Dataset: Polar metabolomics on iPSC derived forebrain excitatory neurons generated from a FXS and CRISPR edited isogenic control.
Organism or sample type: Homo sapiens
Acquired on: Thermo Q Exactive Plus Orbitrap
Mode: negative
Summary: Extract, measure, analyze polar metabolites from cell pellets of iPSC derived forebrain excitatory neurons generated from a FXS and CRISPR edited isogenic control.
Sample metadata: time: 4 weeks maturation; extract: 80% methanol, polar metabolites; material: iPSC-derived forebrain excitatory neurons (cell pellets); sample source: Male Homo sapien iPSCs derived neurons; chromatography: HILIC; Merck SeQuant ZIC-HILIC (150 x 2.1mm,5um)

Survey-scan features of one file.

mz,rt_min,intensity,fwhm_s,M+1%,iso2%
80.964,12.69,2.9e5,20,-,-
342.044,12.74,3.3e5,13,12,-
320.063,12.75,1.0e7,13,12,2
302.052,12.75,6.2e6,13,12,2
240.051,12.77,1.6e6,13,10,2
110.024,12.77,4.7e5,16,-,-
128.034,12.77,3.7e5,88,-,-
419.988,12.77,4.0e5,11,19,4
145.097,12.81,6.9e5,22,8,-
134.046,12.81,3.1e5,33,-,-
130.086,12.89,5.3e5,19,-,-
116.071,12.89,4.3e5,41,-,-
78.958,12.91,9.8e5,7,-,-
109.040,12.91,8.2e5,26,-,-
136.051,12.91,3.1e5,20,10,-
121.051,12.93,4.3e5,26,-,-
120.056,12.93,3.4e5,59,8,-
78.958,12.98,9.8e5,48,-,-
89.023,12.98,5.1e5,27,-,-
80.964,12.98,2.8e5,14,-,-
93.033,13.01,4.7e5,6,-,-
196.894,13.03,3.3e5,26,-,-
106.040,13.13,2.9e6,30,-,-
91.029,13.13,4.5e5,22,-,-
148.051,13.13,4.3e5,39,8,-
136.051,13.13,3.6e5,33,-,-
130.086,13.15,4.5e5,10,-,-
93.033,13.18,4.8e5,13,-,-
130.086,13.22,5.1e5,29,-,-
89.023,13.25,4.6e5,16,-,-
83.024,13.27,5.4e5,9,-,-
173.104,13.30,1.4e6,14,7,-
131.082,13.37,3.2e5,22,-,-
93.033,13.42,4.5e5,9,-,-
89.023,13.49,4.5e5,25,-,-
118.040,13.51,3.9e5,38,7,-
91.029,13.56,4.4e5,13,-,-
148.051,13.56,4.2e5,25,-,-
116.071,13.56,3.6e5,17,-,-
134.046,13.59,2.9e5,35,-,-
92.024,13.59,2.9e5,36,-,-
136.051,13.66,2.8e5,12,-,-
80.964,13.73,2.8e5,51,-,-
93.033,13.75,4.5e5,20,-,-
130.086,13.80,4.2e5,16,-,-
116.071,13.80,3.2e5,9,-,-
91.029,13.83,3.6e5,9,-,-
78.958,13.88,7.4e5,20,-,-
83.024,13.97,6.3e5,10,-,-
106.040,14.00,3.4e6,35,-,-
122.035,14.00,5.1e5,80,-,-
148.051,14.00,5.0e5,22,-,-
121.051,14.00,4.6e5,57,-,-
91.029,14.00,4.6e5,9,-,-
136.051,14.00,4.1e5,17,-,-
105.045,14.00,3.5e5,87,-,-
92.024,14.00,3.5e5,19,-,-
120.056,14.00,3.4e5,22,-,-
83.024,14.05,5.4e5,10,-,-
93.033,14.05,4.3e5,10,-,-
91.029,14.19,4.2e5,12,-,-
116.071,14.19,3.4e5,23,-,-
136.051,14.19,3.3e5,17,-,-
92.024,14.19,2.7e5,19,-,-
89.023,14.21,4.6e5,28,-,-
130.086,14.21,4.4e5,15,-,-
78.958,14.26,6.5e5,12,-,-
93.033,14.34,4.6e5,9,-,-
148.051,14.36,4.4e5,16,-,-
116.071,14.36,3.0e5,16,-,-
89.023,14.38,4.4e5,6,-,-
91.029,14.41,3.3e5,4,-,-
78.958,14.46,6.2e5,13,-,-
83.024,14.53,6.8e5,15,4,-
148.051,14.53,6.7e5,9,-,-
122.035,14.53,6.3e5,23,-,-
91.029,14.53,5.7e5,10,7,-
92.024,14.53,4.3e5,16,-,-
93.033,14.58,4.5e5,15,-,-
78.958,14.63,6.1e5,10,-,-
136.051,14.63,4.8e5,29,-,-
76.969,14.67,2.7e5,17,-,-
83.024,14.72,6.1e5,9,-,-
89.023,14.82,5.1e5,23,-,-
126.935,14.82,3.8e5,263,-,-
109.040,14.87,1.1e6,107,-,-
83.024,14.87,6.3e5,16,-,-
122.035,14.87,6.0e5,31,-,-
148.051,14.87,5.5e5,25,-,-
134.046,14.89,3.2e5,83,-,-
78.958,14.92,5.7e5,61,-,-
89.023,14.94,4.4e5,6,-,-
109.040,15.04,9.8e5,6,-,-
121.051,15.06,4.9e5,61,-,-
120.056,15.06,3.8e5,20,-,-
114.933,15.06,2.8e5,23,-,-
116.071,15.06,2.8e5,49,-,-
89.023,15.09,4.9e5,13,-,-
89.023,15.23,4.8e5,7,4,-
109.040,15.26,1.4e6,13,-,-
83.024,15.26,8.9e5,13,4,-
148.051,15.26,6.5e5,68,9,-
91.029,15.26,6.2e5,51,-,-
136.051,15.26,5.6e5,33,8,-
134.035,15.26,5.4e5,39,7,-
82.029,15.26,4.0e5,97,-,-
108.019,15.26,3.8e5,19,-,-
105.045,15.26,3.6e5,89,-,-
90.009,15.26,3.6e5,23,-,-
134.894,15.26,3.3e5,70,-,-
124.051,15.26,2.9e5,74,-,-
121.051,15.28,4.4e5,54,-,-
89.023,15.38,4.7e5,6,-,-
93.033,15.43,4.5e5,52,-,-
134.046,15.45,3.2e5,25,-,-
83.024,15.50,7.0e5,16,-,-
114.933,15.62,3.2e5,19,-,-
134.046,15.69,3.2e5,13,-,-
134.894,15.72,2.8e5,13,-,-
93.033,15.76,4.5e5,10,-,-
83.024,15.81,6.5e5,6,-,-
91.029,15.81,5.0e5,9,-,-
78.958,15.81,4.7e5,29,-,-
91.029,15.98,5.2e5,7,-,-
136.051,15.98,5.2e5,26,-,-
134.035,15.98,5.0e5,33,-,-
93.033,15.98,4.5e5,17,-,-
120.056,15.98,3.8e5,70,-,-
83.024,16.01,8.4e5,20,-,-
91.029,16.08,5.5e5,10,-,-
134.894,16.13,3.0e5,22,-,-
134.046,16.18,3.5e5,30,-,-
83.024,16.25,6.9e5,6,-,-
91.029,16.30,4.7e5,6,-,-
83.024,16.39,7.0e5,10,-,-
91.029,16.39,4.6e5,7,-,-
